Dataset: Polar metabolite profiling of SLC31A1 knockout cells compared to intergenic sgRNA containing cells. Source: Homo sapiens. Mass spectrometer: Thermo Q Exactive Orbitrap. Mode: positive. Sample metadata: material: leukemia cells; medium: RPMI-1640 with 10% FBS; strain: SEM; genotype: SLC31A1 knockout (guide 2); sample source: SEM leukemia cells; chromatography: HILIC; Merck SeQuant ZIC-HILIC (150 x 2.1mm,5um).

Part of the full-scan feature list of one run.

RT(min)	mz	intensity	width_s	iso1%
2.23	140.107	1.6e5	13	-
2.23	246.112	1.4e5	5	-
2.23	856.581	1.3e5	14	-
2.25	256.175	9.1e5	5	-
2.25	112.087	7.5e5	14	-
2.25	167.107	5.3e5	10	-
2.25	312.994	4.6e5	7	-
2.25	196.097	4.6e5	8	-
2.25	313.967	4.5e5	6	-
2.25	262.151	4.5e5	6	-
2.25	126.066	4.2e5	17	-
2.25	389.188	3.8e5	14	-
2.25	305.156	3.4e5	7	-
2.25	200.145	3.2e5	6	-
2.25	387.173	3.2e5	10	-
2.25	204.021	3.1e5	5	-
2.25	532.011	3.0e5	8	-
2.25	284.133	3.0e5	5	-
2.25	97.076	2.9e5	16	-
2.25	102.066	2.8e5	8	-
2.25	138.066	2.8e5	20	-
2.25	156.138	2.7e5	20	-
2.25	125.107	2.7e5	14	-
2.25	346.183	2.5e5	10	-
2.25	186.112	2.5e5	10	-
2.25	125.096	2.4e5	20	-
2.25	193.108	2.3e5	17	-
2.25	153.102	2.2e5	13	-
2.25	258.170	2.2e5	6	-
2.25	240.159	2.2e5	5	-
2.25	441.195	2.1e5	10	-
2.25	271.115	2.1e5	7	-
2.25	347.185	2.0e5	8	-
2.25	143.107	1.9e5	7	-
2.25	461.221	1.8e5	10	-
2.25	114.066	1.8e5	30	-
2.25	754.533	1.7e5	33	-
2.25	166.086	1.6e5	22	-
2.25	128.107	1.6e5	15	-
2.25	212.128	1.5e5	15	-
2.25	216.123	1.5e5	13	-
2.25	155.082	1.5e5	9	-
2.25	226.107	1.5e5	100	-
2.25	182.117	1.3e5	17	-
2.25	459.205	1.2e5	31	-
2.27	198.149	1.0e6	6	-
2.27	365.008	8.3e5	17	-
2.27	140.082	7.5e5	13	-
2.27	137.082	5.8e5	12	-
2.27	137.071	5.8e5	8	-
2.27	98.071	5.3e5	10	-
2.27	367.005	5.1e5	17	-
2.27	179.093	4.2e5	14	-
2.27	325.136	4.1e5	10	-
2.27	357.162	3.9e5	8	-
2.27	227.988	3.6e5	7	-
2.27	123.066	3.3e5	13	-
2.27	154.097	3.2e5	14	-
2.27	151.097	3.0e5	16	-
2.27	355.147	2.9e5	9	-
2.27	136.087	2.8e5	14	-
2.27	152.082	2.6e5	14	-
2.27	165.077	2.6e5	17	-
2.27	167.093	2.5e5	12	-
2.27	484.035	2.4e5	7	-
2.27	145.072	2.3e5	7	-
2.27	155.093	2.3e5	10	-
2.27	163.098	2.3e5	15	-
2.27	194.104	2.2e5	9	-
2.27	429.195	2.0e5	13	-
2.27	208.119	2.0e5	10	-
2.27	191.093	1.9e5	12	-
2.27	181.108	1.9e5	10	-
2.27	195.088	1.9e5	14	-
2.27	217.119	1.9e5	9	-
2.27	175.098	1.8e5	13	-
2.27	220.119	1.8e5	7	-
2.27	154.123	1.7e5	37	-
2.27	131.082	1.7e5	20	-
2.27	441.181	1.7e5	10	-
2.27	205.108	1.5e5	12	-
2.27	130.123	1.5e5	14	-
2.27	297.060	1.5e5	13	-
2.27	128.082	1.4e5	17	-
2.27	397.168	1.3e5	40	-
2.29	85.076	8.5e5	8	-
2.29	334.183	2.5e5	12	-
2.29	125.090	1.7e5	21	-
2.29	356.165	1.3e5	10	-
2.31	418.215	1.6e5	12	-
2.31	159.113	1.5e5	12	-
2.31	336.064	1.4e5	17	-
2.33	133.086	4.0e5	14	-
2.33	177.112	2.9e5	14	-
2.33	139.123	2.6e5	14	-
2.33	183.113	1.5e5	19	-
2.33	202.053	1.4e5	9	-
2.33	427.179	1.2e5	44	-
2.33	174.112	1.2e5	29	-
2.33	134.071	1.2e5	16	-
